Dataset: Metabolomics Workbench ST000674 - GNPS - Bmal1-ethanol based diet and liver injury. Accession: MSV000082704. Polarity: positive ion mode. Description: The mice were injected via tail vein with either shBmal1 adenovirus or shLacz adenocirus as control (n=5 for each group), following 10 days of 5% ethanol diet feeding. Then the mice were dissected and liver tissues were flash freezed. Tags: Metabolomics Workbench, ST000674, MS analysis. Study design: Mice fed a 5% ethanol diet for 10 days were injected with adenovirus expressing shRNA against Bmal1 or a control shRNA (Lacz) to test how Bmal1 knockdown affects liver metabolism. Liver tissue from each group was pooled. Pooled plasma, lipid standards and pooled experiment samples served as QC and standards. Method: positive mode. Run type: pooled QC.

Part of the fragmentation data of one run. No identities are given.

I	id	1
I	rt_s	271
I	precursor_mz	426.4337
mz,abundance
88.1137,100
89.1174,27
100.1143,25
123.1156,5
288.9294,15
338.3427,16
409.2696,9
409.4001,39

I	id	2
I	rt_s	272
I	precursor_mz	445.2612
mz,abundance
164.9868,7
165.0923,5
167.0712,5
179.0029,25
247.0661,4
279.0270,6
427.2506,100
428.3494,5

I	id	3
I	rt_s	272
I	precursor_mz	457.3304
mz,abundance
173.0354,14
344.9416,3
397.3045,3
457.3336,100

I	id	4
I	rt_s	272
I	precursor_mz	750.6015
mz,abundance
184.0900,1
360.3250,2
413.2662,100
750.5935,18

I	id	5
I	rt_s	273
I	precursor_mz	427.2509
mz,abundance
137.0546,2
164.9882,12
179.0004,20
194.9910,3
247.0579,8
247.0750,6
261.0691,10
329.1377,3
427.2526,100

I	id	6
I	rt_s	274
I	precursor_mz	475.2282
mz,abundance
147.0202,8
148.0263,4
305.0331,5
335.1738,4
361.0934,8
363.1033,8
417.1562,12
418.1597,26
419.1655,100
475.2271,51

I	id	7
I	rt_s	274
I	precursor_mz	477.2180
mz,abundance
215.1436,12
223.0518,18
243.1732,5
271.2062,20
279.1144,32
305.0335,19
335.1767,56
361.0970,39
417.1595,100
477.2161,7

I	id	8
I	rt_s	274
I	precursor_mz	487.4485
mz,abundance
59.0648,39
97.0747,10
173.1293,2
187.1581,2
349.2591,3
427.2339,11
427.2806,6
445.3624,3
469.3697,100
487.4482,51

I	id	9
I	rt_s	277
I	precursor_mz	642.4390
mz,abundance
385.2945,12
487.3442,8
505.3514,17
512.1929,11
513.1979,13
568.2581,5
569.2632,15
625.3235,100
625.4085,27
642.4376,15

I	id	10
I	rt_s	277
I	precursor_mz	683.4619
mz,abundance
336.1792,3
454.1267,4
510.1909,13
511.1928,18
566.2515,7
567.2535,17
621.3141,4
622.3179,16
623.3159,100
683.4643,8

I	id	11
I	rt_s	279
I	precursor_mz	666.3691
mz,abundance
223.0515,2
271.2066,1
279.1147,2
335.1771,2
433.1543,2
453.1228,3
509.1835,12
565.2468,8
621.3097,100
666.3669,91

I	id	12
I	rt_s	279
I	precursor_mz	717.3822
mz,abundance
97.0778,38
184.0754,7
478.3357,2
537.5079,2
621.3134,4
622.3016,4
643.2923,3
699.5319,4
699.5776,4
717.3760,100

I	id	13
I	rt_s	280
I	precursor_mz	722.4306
mz,abundance
102.1292,16
223.0529,1
279.1148,1
335.1776,2
433.1554,2
453.1228,2
509.1849,8
565.2483,6
621.3102,100
722.4227,73

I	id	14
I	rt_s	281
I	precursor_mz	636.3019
mz,abundance
184.0733,5
509.1936,8
522.9402,21
565.2458,21
619.2875,22
619.3076,12
621.3062,100
621.3329,27
622.3266,4

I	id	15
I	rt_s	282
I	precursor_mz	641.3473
mz,abundance
455.1298,3
456.1310,3
510.1902,3
511.1922,11
512.1949,16
567.2540,5
568.2574,15
623.3168,5
624.3193,100
641.3466,18

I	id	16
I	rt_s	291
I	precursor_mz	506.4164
mz,abundance
88.0791,7
88.1133,99
177.0848,3
200.9387,4
386.3565,3
428.3771,3
446.3500,3
471.2405,9
504.8037,3
506.4189,100

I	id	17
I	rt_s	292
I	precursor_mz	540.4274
mz,abundance
372.9753,3
417.3737,3
419.3531,4
437.1909,3
477.3929,4
495.3666,3
505.3779,3
505.3874,5
523.4404,11
540.4258,100

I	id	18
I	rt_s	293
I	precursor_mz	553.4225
mz,abundance
59.0642,21
335.2198,3
373.9227,3
447.0197,2
485.3715,1
493.2563,2
500.4432,3
536.4572,1
553.4152,100

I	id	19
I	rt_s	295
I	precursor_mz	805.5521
mz,abundance
219.1745,7
352.1878,7
552.3448,6
570.3539,7
622.4908,6
746.4919,7
770.5139,33
787.5999,8
788.5223,40
805.5531,100

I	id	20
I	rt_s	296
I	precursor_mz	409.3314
mz,abundance
149.0232,79
150.0276,39
151.0740,18
163.0784,27
168.0360,12
215.1465,13
321.2411,12
391.3409,23
392.2823,88
409.3258,100

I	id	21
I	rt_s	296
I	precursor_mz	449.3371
mz,abundance
59.0634,48
280.1296,2
342.1650,2
449.3354,100

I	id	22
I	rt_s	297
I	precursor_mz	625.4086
mz,abundance
105.0695,20
547.3054,5
551.2733,3
607.3778,7
625.4165,100

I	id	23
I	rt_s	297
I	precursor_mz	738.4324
mz,abundance
102.1272,2
118.1237,45
184.0761,6
313.2746,3
357.2409,3
597.4771,3
639.4342,5
720.4572,1
720.4969,11
738.4252,100

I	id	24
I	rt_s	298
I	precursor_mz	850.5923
mz,abundance
184.0728,17
508.4857,1
791.5156,3
822.5736,1
832.5800,85
850.5897,100

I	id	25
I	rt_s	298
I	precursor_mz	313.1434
mz,abundance
91.0557,79
91.1139,4
121.0294,12
149.0233,100
205.0812,28
239.0603,14
313.1478,59

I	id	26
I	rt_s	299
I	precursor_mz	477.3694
mz,abundance
59.0640,94
335.1750,69
361.0922,61
403.3518,16
417.1586,100
417.2975,49
427.3454,24
432.3561,26
445.3537,32
445.3725,56

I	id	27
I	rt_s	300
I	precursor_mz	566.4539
mz,abundance
104.1081,4
133.0638,1
184.0744,3
325.0670,1
381.1213,2
399.2912,5
437.1874,8
493.2481,10
549.3116,45
566.4539,100

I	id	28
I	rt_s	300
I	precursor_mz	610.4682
mz,abundance
165.0906,38
382.1381,6
429.3872,6
431.3867,100
431.4149,6
494.2733,5
550.3126,19
575.4500,13
593.4272,13
593.4532,16

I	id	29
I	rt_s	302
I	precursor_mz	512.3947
mz,abundance
125.0629,25
133.0840,23
327.2003,100
373.3459,23
375.3227,49
391.3523,37
407.3578,36
421.3685,18
435.3466,53
449.3671,20

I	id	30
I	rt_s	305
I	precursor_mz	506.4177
mz,abundance
74.0982,22
88.1129,65
116.1450,5
271.0099,5
377.0812,6
446.3654,13
471.2124,6
471.2371,9
489.4000,5
506.4217,100

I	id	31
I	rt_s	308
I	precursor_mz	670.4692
mz,abundance
119.0835,20
239.2371,18
385.2957,48
501.3482,21
519.3624,34
625.4189,16
653.4100,10
653.4606,81
653.5130,13
670.4622,100

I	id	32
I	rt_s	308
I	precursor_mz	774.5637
mz,abundance
184.0725,14
385.2724,1
391.2698,1
756.5501,11
772.0640,1
774.5605,100

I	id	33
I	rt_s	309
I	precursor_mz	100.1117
mz,abundance
53.0104,3
53.0412,6
55.0584,80
58.0701,2
83.0877,69
100.1147,100

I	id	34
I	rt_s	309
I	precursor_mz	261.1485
mz,abundance
59.0647,9
98.9772,100
101.0120,29
140.0014,12
141.0414,20
158.9943,10
159.0323,29
160.0369,34
201.0579,12
220.0956,18

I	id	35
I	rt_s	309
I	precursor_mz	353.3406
mz,abundance
59.0649,42
69.0720,91
88.1122,38
127.0886,100
210.1268,20

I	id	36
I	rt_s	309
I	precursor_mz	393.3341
mz,abundance
149.0237,39
150.0275,29
151.0273,18
167.0348,4
168.0335,6
169.0398,6
279.1631,3
280.1573,4
363.2570,4
393.3348,100

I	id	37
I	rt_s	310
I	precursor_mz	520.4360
mz,abundance
88.0860,5
88.1133,100
88.1255,14
102.1315,5
184.0728,19
351.2960,24
369.2983,31
459.2713,20
503.3120,16
520.4345,81

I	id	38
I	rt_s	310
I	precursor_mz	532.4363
mz,abundance
88.1145,7
100.1117,11
102.1251,4
133.0838,3
143.0161,6
369.3525,2
433.3286,8
497.3928,11
515.3879,6
532.4329,100

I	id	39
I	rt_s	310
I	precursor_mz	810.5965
mz,abundance
184.0736,24
185.0759,1
625.5098,3
627.4980,1
697.5344,1
750.4611,4
750.5094,1
792.5873,100
810.5957,98

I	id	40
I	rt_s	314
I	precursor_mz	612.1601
mz,abundance
207.0298,18
223.0662,22
281.0501,100
297.0827,62
299.0638,13
355.0689,90
371.0982,9
373.0815,8
595.1400,18
612.1631,73

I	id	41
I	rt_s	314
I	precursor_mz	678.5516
mz,abundance
125.0016,1
184.0736,24
185.0764,12
186.0780,11
187.0814,2
618.1847,2
660.5165,1
660.5510,1
676.3835,2
678.5517,100

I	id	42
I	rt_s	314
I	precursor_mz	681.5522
mz,abundance
419.2408,1
468.4736,3
474.4656,2
492.4774,1
498.4853,17
565.2544,1
621.3118,2
622.4758,35
679.3427,1
681.5507,100

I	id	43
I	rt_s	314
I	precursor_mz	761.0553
mz,abundance
184.0737,7
514.4581,16
602.5361,10
638.4522,34
641.5128,8
695.0248,8
697.5265,100
698.5071,5
744.4758,7
761.0538,9

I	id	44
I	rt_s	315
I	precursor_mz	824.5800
mz,abundance
184.0733,5
624.5084,1
641.5104,15
765.5023,21
806.5670,21
824.5755,100

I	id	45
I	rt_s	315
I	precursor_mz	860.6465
mz,abundance
184.0733,19
262.2524,24
500.4786,13
518.4922,75
536.5021,12
694.5164,7
784.5788,100
801.4900,7
802.5935,40
842.5946,93

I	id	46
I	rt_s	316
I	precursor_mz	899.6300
mz,abundance
100.1143,5
219.1748,5
638.4697,5
697.4662,3
697.5353,21
698.5266,5
795.4942,13
839.4730,3
840.5120,3
899.6216,100

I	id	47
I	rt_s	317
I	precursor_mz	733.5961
mz,abundance
184.0732,32
675.5421,100
733.5882,37

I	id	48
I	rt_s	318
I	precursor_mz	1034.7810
mz,abundance
413.2708,3
514.4563,6
638.4531,18
643.3300,33
644.3304,52
697.5233,100
698.5289,14
724.5596,3
848.5714,5
1034.7870,56

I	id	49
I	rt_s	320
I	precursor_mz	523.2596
mz,abundance
107.0526,8
117.0678,4
131.0854,6
132.1404,3
144.0584,4
159.0173,6
159.0814,31
215.0829,10
253.1245,11
523.2595,100

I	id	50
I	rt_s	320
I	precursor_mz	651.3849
mz,abundance
159.0802,22
175.0159,9
215.1430,14
231.0775,10
253.1225,14
309.1882,9
539.2669,16
595.3210,81
616.4993,32
651.3757,100

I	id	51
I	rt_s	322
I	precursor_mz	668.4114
mz,abundance
159.0812,10
215.1429,11
253.1251,13
271.2055,4
309.1806,5
539.2645,8
595.3180,45
623.3169,7
651.3808,100
668.4210,11

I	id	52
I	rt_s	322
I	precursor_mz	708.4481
mz,abundance
88.1143,12
495.4863,1
495.5147,1
524.4902,2
525.5044,9
525.5223,4
621.3444,6
648.4951,3
649.4991,18
708.4385,100

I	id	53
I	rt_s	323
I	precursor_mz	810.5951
mz,abundance
184.0735,26
625.5170,10
651.5262,5
723.5447,5
725.5438,4
750.4868,2
751.5468,2
752.5153,3
792.5892,97
810.5989,100

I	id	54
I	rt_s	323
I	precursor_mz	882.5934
mz,abundance
184.0740,4
723.5436,7
724.5438,8
806.5627,9
806.5955,3
822.4789,4
822.5071,13
824.5698,12
824.5961,7
882.5897,100

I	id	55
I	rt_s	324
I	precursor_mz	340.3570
mz,abundance
81.0729,1
84.0889,1
88.1145,2
102.0887,3
160.0042,2
214.2233,4
298.1785,1
323.1768,2
323.2554,2
340.3563,100

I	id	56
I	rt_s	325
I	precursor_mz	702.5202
mz,abundance
86.0986,1
125.0002,3
184.0731,100
185.0763,23
684.5508,5
700.3073,1

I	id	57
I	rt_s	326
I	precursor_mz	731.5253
mz,abundance
104.1015,3
104.1094,1
125.0009,3
184.0750,19
540.4519,11
723.5247,6
723.5464,20
731.5328,100

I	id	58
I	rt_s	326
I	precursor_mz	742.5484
mz,abundance
149.0283,2
296.1141,14
352.3625,8
504.1212,18
583.5001,62
599.4932,50
601.5131,65
683.4507,85
683.4901,37
724.5220,100

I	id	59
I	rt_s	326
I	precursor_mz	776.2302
mz,abundance
266.9990,7
281.0511,20
341.0190,17
355.0706,45
371.1013,43
429.0884,24
445.1187,26
503.1067,17
741.1935,17
776.2313,100

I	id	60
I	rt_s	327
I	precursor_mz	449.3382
mz,abundance
59.0633,44
120.0938,1
165.0924,2
166.0931,5
337.2233,4
350.3441,2
407.3771,5
419.2261,9
431.3803,40
449.3424,100

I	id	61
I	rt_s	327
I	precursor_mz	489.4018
mz,abundance
59.0642,15
85.1050,2
429.3753,3
431.3569,9
489.4014,100

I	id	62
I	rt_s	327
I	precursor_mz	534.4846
mz,abundance
88.0786,6
88.1138,100
397.0578,14
419.2195,5
431.3589,5
475.2926,5
517.2443,4
517.3374,4
517.3663,4
534.4820,79

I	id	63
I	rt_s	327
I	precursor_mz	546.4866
mz,abundance
55.0581,2
83.0865,4
100.1136,69
165.0878,1
486.3193,2
486.3598,2
487.2722,2
546.4868,100

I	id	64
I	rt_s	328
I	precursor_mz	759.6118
mz,abundance
184.0736,29
576.5070,1
683.5543,1
699.5300,1
701.5574,100

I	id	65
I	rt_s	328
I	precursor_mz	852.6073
mz,abundance
184.0736,20
669.5317,2
793.5278,3
834.5996,97
852.6079,100

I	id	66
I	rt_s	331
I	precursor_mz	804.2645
mz,abundance
184.0736,68
219.1750,100
220.1779,99
221.1809,39
723.5387,8
745.4795,8
786.5323,6
786.5835,23
787.5365,36
804.2632,73

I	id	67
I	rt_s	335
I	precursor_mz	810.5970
mz,abundance
184.0747,22
508.3760,1
625.5134,3
651.5290,1
712.5400,4
723.5869,1
751.5059,1
792.5865,74
810.5994,100

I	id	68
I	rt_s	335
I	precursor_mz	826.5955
mz,abundance
184.0739,23
643.4698,7
767.4621,7
808.5856,100
826.5900,78

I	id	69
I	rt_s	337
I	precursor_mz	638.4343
mz,abundance
88.1130,23
223.0520,2
279.1145,2
335.1755,3
453.1183,4
509.1846,15
565.2462,13
621.3082,72
621.3568,1
638.4286,100

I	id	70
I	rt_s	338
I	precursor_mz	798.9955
mz,abundance
184.0721,100
219.1809,6
615.4791,30
615.5165,8
739.4885,31
739.5494,8
767.9966,6
780.5493,36
780.5718,14
780.6021,38

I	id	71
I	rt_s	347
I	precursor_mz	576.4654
mz,abundance
105.0019,5
123.0130,2
273.1885,3
291.1964,5
345.2107,10
445.3742,1
531.4087,100
541.4265,2
559.3895,2
576.4708,28

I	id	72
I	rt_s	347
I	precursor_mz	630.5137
mz,abundance
100.1135,6
105.0020,6
291.1976,3
345.2130,6
475.4822,6
493.5006,9
531.4072,100
595.5283,6
613.5438,11
630.5165,75

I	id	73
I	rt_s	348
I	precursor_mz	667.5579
mz,abundance
59.0635,8
277.1299,1
367.3702,1
468.3376,1
510.1949,1
547.3418,1
622.3079,8
632.5154,3
665.4565,1
667.5609,100

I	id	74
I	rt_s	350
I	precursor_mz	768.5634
mz,abundance
88.1132,4
184.0732,9
359.2595,5
392.2955,4
579.5282,2
609.5234,3
625.5182,9
709.4185,5
750.5487,20
768.5587,100

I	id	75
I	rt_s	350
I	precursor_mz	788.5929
mz,abundance
184.0740,16
603.5471,1
647.5021,7
730.5393,100
770.6058,1
788.5882,33

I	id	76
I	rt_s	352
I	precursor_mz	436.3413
mz,abundance
149.0234,86
167.0345,12
279.1585,13
335.1379,2
391.2859,100

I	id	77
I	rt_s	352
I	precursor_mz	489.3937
mz,abundance
131.0830,5
165.0908,6
177.0899,11
191.1410,7
233.1597,7
303.2210,6
317.2425,6
383.3698,7
429.3740,72
489.3939,100

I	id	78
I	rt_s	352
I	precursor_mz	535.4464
mz,abundance
59.0640,35
145.0916,4
251.0390,32
445.3577,31
445.3752,100
447.3714,28
475.2967,83
517.4086,30

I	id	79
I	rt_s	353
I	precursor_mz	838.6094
mz,abundance
184.0731,16
653.5396,3
778.5223,1
780.5530,100
820.6211,9
838.6112,35

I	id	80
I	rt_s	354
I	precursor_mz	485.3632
mz,abundance
59.0606,4
441.3779,16
467.3448,62
485.3690,100

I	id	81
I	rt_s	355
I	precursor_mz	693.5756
mz,abundance
59.0654,5
184.0732,27
185.0757,7
186.0836,3
393.3971,1
582.2168,3
693.5787,100

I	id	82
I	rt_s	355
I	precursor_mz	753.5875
mz,abundance
184.0735,55
543.4981,5
570.4579,9
667.4802,6
694.4513,13
703.5693,7
704.5811,15
725.5568,27
726.5585,25
753.5847,100

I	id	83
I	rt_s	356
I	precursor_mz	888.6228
mz,abundance
184.0732,12
546.5224,1
756.5659,1
803.5403,1
803.5563,1
830.5679,100
870.6266,7
888.6241,27

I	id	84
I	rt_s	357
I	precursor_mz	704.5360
mz,abundance
86.0982,2
125.0004,7
166.0624,1
184.0730,100
185.0759,39
686.5656,9
702.3250,3

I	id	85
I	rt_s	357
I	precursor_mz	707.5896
mz,abundance
127.0030,1
184.0735,17
185.0761,10
186.0776,12
187.0817,5
188.0852,1
689.5688,1
703.5593,1
704.5609,1
707.5860,100

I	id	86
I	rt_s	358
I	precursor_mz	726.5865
mz,abundance
146.9825,2
542.4947,10
543.4952,58
666.4859,10
667.4885,100

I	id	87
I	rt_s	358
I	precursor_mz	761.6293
mz,abundance
184.0743,28
685.5693,1
703.5749,100

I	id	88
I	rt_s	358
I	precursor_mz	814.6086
mz,abundance
184.0737,17
628.5381,2
629.5297,1
629.5544,1
631.4744,2
755.4572,1
756.5521,100
796.6158,5
814.6055,21

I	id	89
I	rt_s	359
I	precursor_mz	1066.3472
mz,abundance
184.0737,28
542.4897,12
666.4771,19
667.4784,12
703.5726,100
704.5776,65
705.5731,13
725.5560,76
726.5576,44
1066.3458,52

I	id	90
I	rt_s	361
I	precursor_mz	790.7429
mz,abundance
184.0735,18
369.3519,100
404.3889,31
607.4689,11
649.5153,3
703.5748,27
731.4592,9
756.5546,3
757.5521,2
790.7477,3

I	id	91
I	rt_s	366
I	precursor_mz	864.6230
mz,abundance
184.0732,13
522.5233,3
540.5355,5
806.5692,100
846.6376,6
864.6246,33

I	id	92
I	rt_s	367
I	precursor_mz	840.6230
mz,abundance
184.0742,12
782.5684,100
840.6197,20

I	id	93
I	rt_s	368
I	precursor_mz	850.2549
mz,abundance
266.9998,5
281.0520,11
341.0185,10
355.0699,46
371.1020,30
429.0901,15
445.1197,19
503.1045,5
815.2129,14
850.2490,100

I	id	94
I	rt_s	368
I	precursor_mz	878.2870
mz,abundance
577.5214,4
579.5209,4
600.5585,3
603.5299,3
695.5142,7
782.5717,6
791.5641,3
818.4920,4
860.6122,22
878.2819,100

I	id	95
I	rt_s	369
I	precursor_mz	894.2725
mz,abundance
59.0632,13
184.0748,14
806.5604,6
806.5894,13
807.5727,100
834.5853,16
834.6175,6
875.6840,8
876.6992,10
894.2830,68

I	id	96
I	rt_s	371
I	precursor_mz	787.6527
mz,abundance
184.0730,26
185.0754,1
727.5699,3
729.5189,1
729.5883,100

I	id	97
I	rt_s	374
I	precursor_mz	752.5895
mz,abundance
184.0735,22
327.2899,2
328.2989,1
568.5027,3
569.5097,15
579.5325,10
580.5381,100
611.5049,7
692.4958,1
693.5009,25

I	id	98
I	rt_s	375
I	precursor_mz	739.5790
mz,abundance
184.0749,2
549.4948,1
556.5051,12
598.4775,2
680.4980,23
732.5576,1
739.5698,100

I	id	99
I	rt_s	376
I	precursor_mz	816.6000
mz,abundance
184.0733,53
185.0768,4
757.4812,3
758.5657,8
804.5438,6
806.5688,54
807.5675,100
808.5756,98
809.5822,51
810.5870,4

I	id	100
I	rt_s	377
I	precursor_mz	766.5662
mz,abundance
184.0748,18
185.0769,2
579.5311,1
580.5380,3
581.5414,12
623.5029,8
624.5072,13
625.5114,100
732.5525,5
733.5602,4
